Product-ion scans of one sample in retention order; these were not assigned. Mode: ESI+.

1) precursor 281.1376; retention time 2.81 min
Moderate, 15-50%: 111.0624; 164.0571; 177.0955; 247.1595; 247.2222; 263.1752; 264.0831
Major, >50%: 112.0670; 113.1327; 181.0846; 204.0754; 234.1821

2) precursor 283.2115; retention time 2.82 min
Minor, <15%: 91.0544; 101.0605; 113.0927; 121.0277; 131.0845; 149.1121; 161.0957; 167.1266; 183.0969; 201.0951; 205.1267; 211.0803; 219.1194; 223.2452; 229.0968; 241.0469; 247.0305; 247.1285; 247.2329; 250.1241; 254.1023; 264.1281; 265.1501; 265.2491; 266.1435; 271.0035
Moderate, 15-50%: 112.0863
Major, >50%: 283.2131

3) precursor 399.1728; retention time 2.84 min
Minor, <15%: 161.0344; 163.0633; 165.0435; 171.0755; 173.0639; 181.0744; 189.0941; 191.0723; 192.1430; 202.0835; 205.0855; 206.0912; 219.1107; 233.1659; 234.0969; 235.1242; 242.0280; 244.1454; 269.0863; 270.1383; 361.1203; 361.1670; 368.1250
Moderate, 15-50%: 149.0276; 201.0999; 233.0974; 252.1273
Major, >50%: 251.1300

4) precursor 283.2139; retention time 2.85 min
Minor, <15%: 100.0230; 157.1226; 165.1582; 181.0103; 181.0443; 197.0854; 203.1360; 215.1100; 248.1367; 253.0798; 265.1489; 265.2540; 266.1688; 281.1021; 281.1667
Moderate, 15-50%: 112.0572; 133.0735; 147.0867; 163.0504; 183.1006; 223.2095; 227.1743; 247.1226; 247.2454; 249.1181; 273.0523
Major, >50%: 112.0885; 283.2103

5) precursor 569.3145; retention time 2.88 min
Moderate, 15-50%: 157.0454; 171.0529; 173.0372; 175.1141; 177.0495; 189.0973; 199.0764; 211.0981; 222.0824; 250.1237; 251.1123; 267.0762; 285.1360; 305.1137; 307.1676; 308.7704; 309.1677; 321.0468; 338.1076; 352.1189; 361.1322; 365.1292; 375.1541; 394.0386; 425.0759; 446.1631
Major, >50%: 249.1015; 267.1204

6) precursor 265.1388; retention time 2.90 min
Minor, <15%: 117.0636; 161.0903; 181.0859; 207.1027; 221.1628; 227.1124; 228.1278; 249.0285
Moderate, 15-50%: 99.0450; 187.0753; 189.1105; 206.1153; 219.1526; 220.0951; 229.1382; 247.1178; 248.0974
Major, >50%: 249.1081

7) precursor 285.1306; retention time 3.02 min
Minor, <15%: 107.0672; 163.0798; 183.1129; 187.0112; 221.1077; 229.1993; 239.1541; 247.1627; 247.2470; 257.1446; 283.0033; 283.1466; 283.1775
Moderate, 15-50%: 109.1029; 115.0788; 173.1466; 179.0385; 185.1891; 187.1135; 237.1214; 269.1437
Major, >50%: 285.1272

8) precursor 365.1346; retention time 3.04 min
Minor, <15%: 181.0567
Moderate, 15-50%: 167.0713; 183.1240; 185.1242; 197.0274; 234.1246; 243.1127; 262.1395; 274.0172; 307.1495; 330.1942; 333.1039; 339.2049; 345.2305; 347.1367; 363.0050; 363.2474
Major, >50%: 139.0509; 149.1019; 161.0956; 179.0622; 186.0745; 200.0485; 231.1075; 245.9834; 319.1406; 323.0683; 363.1729

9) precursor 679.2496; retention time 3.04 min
Minor, <15%: 135.0760; 153.0920; 166.0599; 168.0693; 224.1605; 232.0443; 239.1200; 243.0972; 253.1288; 295.1436; 309.1739; 319.1529; 337.1844; 338.0883; 338.1057; 338.1697; 339.1065; 340.2013; 343.0693; 363.1736; 367.0695; 367.1454; 380.2403; 407.2034; 597.9481
Moderate, 15-50%: 366.1451
Major, >50%: 337.1005; 365.1353

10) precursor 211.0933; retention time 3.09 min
Minor, <15%: 104.9726; 105.0173; 105.0341; 106.0366; 113.0965; 135.1189; 148.9422; 149.1244; 150.0635; 178.0348; 192.0769; 193.0684; 193.1516; 195.1354
Moderate, 15-50%: 149.0589
Major, >50%: 211.0910

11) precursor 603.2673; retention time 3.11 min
Minor, <15%: 181.0512; 182.0482; 209.0491; 228.0584; 245.0652; 264.0872; 337.1027; 415.0784; 417.1721; 433.1409; 433.1720
Moderate, 15-50%: 227.0596; 263.0776; 416.1639
Major, >50%: 415.1617

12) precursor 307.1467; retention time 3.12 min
Minor, <15%: 93.0642; 97.0670; 112.0680; 113.1001; 129.0492; 137.0477; 150.1185; 177.0545; 191.0593; 198.0879; 209.1063; 221.1783; 243.0615; 245.1436; 246.0338; 251.1577; 252.0912; 270.1571; 272.2130; 273.1472; 288.1895; 289.1060; 289.1439; 289.2127; 304.3773; 305.1295
Major, >50%: 307.1494

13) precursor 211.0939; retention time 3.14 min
Minor, <15%: 98.9871; 127.0681; 173.0571; 182.0899
Moderate, 15-50%: 96.0830; 106.0380; 149.0245; 149.0905; 150.0623; 165.1488; 167.0789; 192.1467
Major, >50%: 105.0348; 149.0618; 211.0928

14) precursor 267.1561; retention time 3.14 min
Minor, <15%: 99.0458; 121.9263; 140.1135; 157.0876; 167.1039; 172.0298; 177.0771; 187.0795; 188.0800; 191.1070; 202.1013; 203.0686; 210.1134; 219.0794; 231.1037; 231.1403; 232.1375; 234.0898; 249.0694; 250.1030; 250.1357; 250.1612; 263.0790
Moderate, 15-50%: 159.0852; 209.1193; 249.1498
Major, >50%: 249.1059; 267.1552

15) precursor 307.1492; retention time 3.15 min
Minor, <15%: 99.0769; 123.0807; 137.0610; 139.1012; 146.9938; 148.0853; 153.0097; 155.1176; 158.0863; 191.0818; 203.0731; 213.0336; 217.1112; 223.0553; 251.0685; 251.2037; 265.0670; 280.1520; 287.1523; 289.1306; 289.1628; 290.1811; 291.1001; 295.0825
Major, >50%: 307.1520

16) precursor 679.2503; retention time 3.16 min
Minor, <15%: 101.0652; 116.0753; 165.0642; 169.1043; 174.1070; 219.0980; 225.0880; 227.0901; 229.0451; 271.0636; 281.1386; 283.1705; 305.1370; 337.0334; 338.0841; 338.1897; 351.1433; 363.2191; 365.1996; 366.0529; 367.1231; 367.1650; 367.2050; 369.2808; 503.1775
Moderate, 15-50%: 337.1012; 366.1363
Major, >50%: 365.1365

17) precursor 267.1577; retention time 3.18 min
Minor, <15%: 95.0849; 119.0505; 127.0670; 129.0557; 144.0784; 153.0981; 163.1171; 164.1136; 171.1218; 204.1086; 205.1217; 207.1841; 208.1244; 209.1560; 210.1153; 231.0947; 231.1529; 245.0867; 248.1436; 249.0746; 249.0943; 251.1344; 251.2042
Moderate, 15-50%: 193.1233; 197.1124; 209.1142; 249.1422
Major, >50%: 267.1546

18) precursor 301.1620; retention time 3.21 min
Minor, <15%: 202.1467; 207.1214; 282.1599
Moderate, 15-50%: 91.0534; 104.1046; 109.0956; 121.0915; 147.1180; 153.1324; 161.0831; 163.0715; 163.1079; 181.1299; 187.1174; 192.1069; 209.1136; 210.1070; 210.1273; 226.1053; 228.1105; 237.0672; 242.1522; 249.1489; 267.1716; 283.0933; 283.1273; 283.1581
Major, >50%: 301.1642

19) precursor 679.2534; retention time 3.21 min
Minor, <15%: 127.0385; 167.0706; 182.0550; 183.1431; 193.0813; 225.0905; 243.1879; 259.0775; 318.1733; 343.0938; 347.2284; 351.1770; 353.0593; 365.0476; 367.1335; 375.0457; 382.2102; 394.1657; 396.2068; 403.0933; 479.2258; 487.2117; 495.1324; 677.3312
Moderate, 15-50%: 338.1005; 366.1409
Major, >50%: 337.0997; 365.1362

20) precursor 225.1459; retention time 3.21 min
Minor, <15%: 121.0991; 185.0356; 199.1064
Moderate, 15-50%: 93.0409; 95.0743; 107.0817; 109.0945; 115.0693; 127.1143; 139.1033; 151.1138; 181.1120; 209.1010; 223.1745
Major, >50%: 225.1447

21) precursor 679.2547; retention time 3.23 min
Minor, <15%: 101.0339; 119.0716; 143.0802; 163.0582; 195.0928; 219.0945; 293.1322; 325.2059; 335.1633; 335.1929; 337.1658; 338.1031; 343.1066; 354.2193; 362.9720; 363.2202; 365.0479; 365.1912; 366.0434; 366.0855; 367.2091; 411.1750; 427.1375; 602.1732; 635.1411
Moderate, 15-50%: 337.1049; 366.1378
Major, >50%: 365.1363

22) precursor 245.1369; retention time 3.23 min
Minor, <15%: 167.0778; 196.1354; 227.1229
Moderate, 15-50%: 86.0618; 121.0273; 121.0967; 163.0980; 182.0556; 186.1819; 208.1216; 214.1366; 226.1524; 227.0669; 229.1222; 240.0144
Major, >50%: 245.1352

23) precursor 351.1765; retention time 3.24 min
Minor, <15%: 105.0431; 203.0075; 208.0559; 224.9709; 231.1331; 239.1438; 251.1251; 259.1402; 270.1276; 287.1271; 293.1790; 299.0790; 308.1406; 315.0744; 317.1682; 332.1553; 335.1428; 335.1889; 341.1188; 347.1234; 349.1242; 349.1537; 349.1922
Moderate, 15-50%: 181.1041; 333.1907
Major, >50%: 351.1747

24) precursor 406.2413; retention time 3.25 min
Minor, <15%: 221.1396; 221.1576; 230.0763; 234.2873; 257.1080; 318.1552; 387.1319; 399.1978
Moderate, 15-50%: 89.0583; 106.0346; 167.0527; 174.1013; 191.0636; 193.0796; 199.0950; 225.1413; 280.1718; 283.1732; 284.1672; 285.1244; 294.1099; 322.1029; 369.2106; 372.1890; 387.1836; 393.0645
Major, >50%: 133.0843; 177.1032

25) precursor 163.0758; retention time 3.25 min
Major, >50%: 105.0348; 163.0757

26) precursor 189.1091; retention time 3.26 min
Minor, <15%: 131.9724
Moderate, 15-50%: 125.0972; 143.0937; 160.0663
Major, >50%: 189.1107

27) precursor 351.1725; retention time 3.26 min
Moderate, 15-50%: 222.0627; 245.0376; 301.0980; 333.2868
Major, >50%: 125.1003; 170.0572; 179.0915; 205.0363; 226.1597; 249.1156; 252.1695; 262.1015; 310.9991; 311.0258; 313.1670; 324.0037; 325.1652; 332.1839; 333.1700; 349.0733; 349.1656; 349.1863; 349.2306

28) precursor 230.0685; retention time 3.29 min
Minor, <15%: 83.0507; 109.0327; 145.0216; 161.9967; 163.0110; 164.9752; 179.9883; 181.0307; 182.9917; 196.9697; 211.1205; 211.1766; 212.1100; 213.1050; 214.8553; 220.0265; 225.0296
Moderate, 15-50%: 137.0167; 149.0588; 150.0600; 160.9718; 160.9916; 178.9937; 197.0130; 212.0760
Major, >50%: 105.0299; 207.0460; 215.0179

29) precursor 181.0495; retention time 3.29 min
Moderate, 15-50%: 162.9099; 175.1042
Major, >50%: 162.0892; 171.0654

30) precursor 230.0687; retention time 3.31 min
Minor, <15%: 141.0656; 162.0927; 179.0759; 212.0892; 214.9781
Moderate, 15-50%: 89.0635; 133.0949; 145.0185; 149.0510; 151.0677; 160.9883; 163.0322; 179.0038; 193.1262; 195.1376; 196.9877; 200.9898; 207.0510; 215.0175
Major, >50%: 105.0337; 150.0684; 197.0084

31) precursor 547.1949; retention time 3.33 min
Minor, <15%: 105.0069; 109.0399; 233.0767; 234.0881; 335.1536; 337.0107; 337.1570; 339.1069; 437.1266
Moderate, 15-50%: 338.1082
Major, >50%: 337.1012

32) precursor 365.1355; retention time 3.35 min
Minor, <15%: 105.0495; 108.0789; 112.0486; 126.1100; 145.0562; 161.1460; 170.0838; 182.9523; 183.0476; 186.1246; 191.1084; 192.1441; 197.0374; 199.1054; 207.1448; 213.1525; 231.0450; 233.0751; 233.1181; 310.1367; 328.1775; 331.1948; 345.2173; 346.1794; 348.2056; 363.1864; 363.2481
Major, >50%: 365.1308

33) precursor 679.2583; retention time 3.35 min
Minor, <15%: 169.1002; 171.1296; 226.0873; 249.1508; 251.0755; 251.1276; 265.0726; 265.1561; 267.1937; 276.1478; 283.1517; 284.1088; 301.1856; 321.1812; 338.1035; 351.1852; 366.1135; 366.1454; 367.1425; 367.1938; 381.1604; 427.2262; 434.2030; 544.1884; 661.1989
Moderate, 15-50%: 365.0851
Major, >50%: 337.1035; 365.1356

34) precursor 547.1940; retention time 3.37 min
Minor, <15%: 109.0990; 233.0203; 233.0449; 234.0740; 335.1304; 337.2020; 339.1100; 443.1147
Moderate, 15-50%: 233.0746; 338.1045
Major, >50%: 337.1042

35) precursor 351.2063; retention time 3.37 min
Moderate, 15-50%: 107.0825; 125.1018; 127.0568; 151.0995; 178.0584; 178.0827; 187.1079; 209.0873; 215.0488; 215.1193; 217.0520; 223.0948; 230.1151; 261.2127; 289.2249; 292.1179; 304.2141; 309.0077; 317.1707; 317.2377; 321.1140; 331.1579; 332.1397; 333.1314; 333.2213; 335.1160
Major, >50%: 335.2371; 349.1504

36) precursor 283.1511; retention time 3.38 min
Moderate, 15-50%: 93.0674; 111.0832; 111.1182; 125.0817; 138.1023; 151.1478; 167.1357; 171.1331; 179.1113; 185.1345; 187.1098; 199.2029; 219.1562; 223.1349; 227.1286; 227.1619; 243.2120; 246.1105; 247.2320; 249.1873; 261.2187; 264.1678; 265.2554; 266.1059; 266.2445; 281.1048; 281.2191
Major, >50%: 283.1483

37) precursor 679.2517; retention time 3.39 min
Minor, <15%: 95.0847; 181.0425; 192.0808; 193.0786; 205.0902; 217.0931; 227.0887; 275.1557; 335.1926; 338.0971; 338.1853; 350.1366; 351.1125; 355.2892; 363.2003; 365.1939; 366.1114; 366.1405; 367.1230; 377.1785; 381.2404; 411.2517; 425.2533; 660.3770; 664.3413
Moderate, 15-50%: 365.0873
Major, >50%: 337.1030; 365.1327

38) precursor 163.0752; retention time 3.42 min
Minor, <15%: 107.0736; 145.0786; 147.0808
Moderate, 15-50%: 105.0329
Major, >50%: 163.0777

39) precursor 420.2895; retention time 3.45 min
Minor, <15%: 172.1290; 173.1128; 181.0895; 183.0650; 195.0570; 197.1376; 202.1173; 234.0599; 251.1234; 260.1349; 269.0931; 369.1990; 373.1952; 397.0785
Moderate, 15-50%: 103.8879; 105.0348; 149.0648; 161.0633; 180.9933; 183.1094; 193.0897; 205.1294; 211.0824; 280.1986; 322.1165; 367.2278; 418.2508
Major, >50%: 420.2866

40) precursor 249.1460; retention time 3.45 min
Minor, <15%: 233.1235; 247.0329
Moderate, 15-50%: 106.0129; 121.0955; 125.0573; 129.0406; 135.1030; 172.0545; 184.0851; 185.1432; 233.1632
Major, >50%: 249.1443

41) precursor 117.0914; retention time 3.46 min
Minor, <15%: 89.0611
Major, >50%: 117.0909

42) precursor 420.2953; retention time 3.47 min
Minor, <15%: 128.0667; 142.1233; 159.1030; 163.0746; 168.0743; 171.1381; 189.0329; 200.1241; 208.0773; 211.0827; 225.1139; 235.0441; 247.2032; 259.1286; 268.0692; 268.1260; 278.1555; 280.0341; 285.0788; 285.1729; 344.2305; 357.1416; 376.2063; 379.1176; 400.2228; 402.1698
Moderate, 15-50%: 188.0137
Major, >50%: 420.2930

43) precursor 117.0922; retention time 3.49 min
Minor, <15%: 89.0510; 101.0507
Major, >50%: 117.0936

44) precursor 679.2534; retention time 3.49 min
Minor, <15%: 95.0555; 123.0402; 181.0523; 182.0528; 199.0648; 201.0315; 219.0302; 227.1444; 247.0776; 255.0647; 308.1129; 331.0980; 335.1778; 337.0627; 337.1615; 338.0803; 339.1078; 343.1087; 365.1992; 367.1042; 378.1974; 428.2040; 590.0757; 597.3401; 676.2129
Moderate, 15-50%: 337.1030; 366.1320
Major, >50%: 365.1348

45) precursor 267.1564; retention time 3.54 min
Minor, <15%: 95.0882; 109.0592; 135.1162; 161.1428; 192.1266; 209.1698; 225.0909; 231.1346; 245.1046; 247.1444; 251.1511
Moderate, 15-50%: 189.1217; 196.0770
Major, >50%: 267.1524

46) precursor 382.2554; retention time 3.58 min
Minor, <15%: 96.0895; 109.0688; 123.0416; 153.0992; 174.1006; 209.1070; 215.1138; 225.1278; 229.0835; 235.1305; 241.1440; 249.0168; 250.0542; 261.1166; 262.2144; 265.1258; 272.1898; 289.1557; 291.2158; 308.2080; 313.1948; 319.1814; 338.0797; 364.2345; 368.2213; 380.1656
Moderate, 15-50%: 290.2088
Major, >50%: 382.2558

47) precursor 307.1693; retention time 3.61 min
Moderate, 15-50%: 163.0941; 166.0422; 170.0746; 173.1001; 175.1109; 185.0734; 186.0882; 213.1375; 223.1308; 223.1694; 253.1425; 275.0856; 288.2031; 304.8767; 305.2367
Major, >50%: 107.0591; 131.0426; 148.0506; 169.0953; 173.1480; 187.1152; 191.0780; 267.1047; 283.0346; 289.1678; 291.2032; 305.0026; 305.1411

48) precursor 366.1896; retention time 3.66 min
Minor, <15%: 127.0687; 133.1027; 137.0825; 159.1173; 164.1135; 165.0603; 166.0938; 166.1271; 167.0726; 176.2091; 196.1448; 197.0682; 201.0811; 209.1327; 211.1652; 222.0499; 227.1182; 289.1685; 293.0789; 293.1994; 320.2079; 331.1831; 339.2283; 347.1761; 364.2086
Moderate, 15-50%: 172.1326; 364.2454
Major, >50%: 366.1928

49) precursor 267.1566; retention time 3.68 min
Minor, <15%: 201.0089; 205.0921; 243.9455; 251.1029
Moderate, 15-50%: 129.0263; 136.0836; 140.9739; 158.0573; 183.1434; 187.1014; 242.9221; 249.0998; 249.1501; 265.1143
Major, >50%: 267.1536

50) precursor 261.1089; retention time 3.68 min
Moderate, 15-50%: 122.1048; 215.0258
Major, >50%: 159.1026; 161.0616; 163.1059; 175.0968; 193.0515; 219.0543; 246.1783; 251.0813

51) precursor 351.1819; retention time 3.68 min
Moderate, 15-50%: 137.0497; 167.1148; 239.1305; 332.2318; 349.1286
Major, >50%: 123.0767; 123.1125; 151.1052; 153.0988; 165.0908; 167.0281; 196.0683; 196.0834; 211.1251; 213.1217; 229.1263; 259.0851; 275.1281; 278.1562; 289.1186; 290.1837; 311.0940; 314.1882; 322.1678; 333.2007; 349.1577; 349.1776; 349.2001

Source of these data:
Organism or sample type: Homo sapiens
Mass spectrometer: maXis
Clinical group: deceased
Method: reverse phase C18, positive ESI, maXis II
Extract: 80% methanol
Material: skin swab
Treatment: decomposition of donor body outdoors
Dataset: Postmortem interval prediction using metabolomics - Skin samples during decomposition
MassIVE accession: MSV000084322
